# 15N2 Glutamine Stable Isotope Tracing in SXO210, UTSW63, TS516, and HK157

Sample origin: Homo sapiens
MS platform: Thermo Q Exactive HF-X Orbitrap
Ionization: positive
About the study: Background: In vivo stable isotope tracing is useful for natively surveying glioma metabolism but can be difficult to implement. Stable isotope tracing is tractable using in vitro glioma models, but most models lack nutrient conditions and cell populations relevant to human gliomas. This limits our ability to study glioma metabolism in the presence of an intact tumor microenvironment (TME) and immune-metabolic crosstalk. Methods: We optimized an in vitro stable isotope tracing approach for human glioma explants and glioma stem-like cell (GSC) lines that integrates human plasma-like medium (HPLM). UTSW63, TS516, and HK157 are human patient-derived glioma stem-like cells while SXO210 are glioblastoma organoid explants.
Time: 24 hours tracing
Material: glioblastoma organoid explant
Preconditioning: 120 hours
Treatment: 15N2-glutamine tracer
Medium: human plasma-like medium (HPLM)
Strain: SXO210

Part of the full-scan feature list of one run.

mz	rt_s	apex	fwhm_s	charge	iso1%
176.102	499	9.9e5	3	-	-
212.102	499	4.2e5	6	-	-
426.045	499	2.9e5	10	-	-
333.168	499	1.6e5	13	-	-
212.103	499	1.5e5	7	-	-
388.225	499	1.2e5	45	-	-
297.082	499	1.1e5	10	-	-
172.116	499	1.1e5	17	-	-
130.159	499	9.1e4	11	-	-
270.147	499	8.4e4	9	-	-
392.032	499	8.1e4	8	-	-
504.022	499	6.4e4	13	-	-
250.177	499	5.2e4	9	-	-
74.096	500	8.5e5	59	-	-
184.068	500	3.3e5	5	-	-
184.064	500	1.7e5	8	-	-
140.001	500	1.4e5	58	-	-
164.091	500	1.2e5	23	-	-
185.070	500	9.3e4	8	-	-
252.143	500	8.0e4	9	-	-
138.066	500	5.4e4	11	-	-
206.055	501	9.0e5	10	-	-
559.156	501	5.5e5	8	1	17
136.061	501	3.2e5	15	-	-
370.051	501	2.1e5	11	-	-
123.055	501	2.0e5	184	-	-
176.091	501	2.0e5	17	-	-
225.208	501	1.7e5	5	-	-
395.159	501	1.2e5	5	-	-
366.023	501	8.3e4	10	-	-
199.001	501	8.1e4	19	-	-
421.172	501	8.0e4	15	-	-
546.398	501	7.6e4	33	-	-
129.065	501	7.4e4	17	-	-
232.979	501	6.9e4	21	-	-
386.024	501	6.3e4	6	-	-
154.044	501	5.4e4	32	-	-
715.111	501	5.3e4	8	-	-
349.066	501	4.8e4	10	-	-
86.096	502	4.9e5	13	-	-
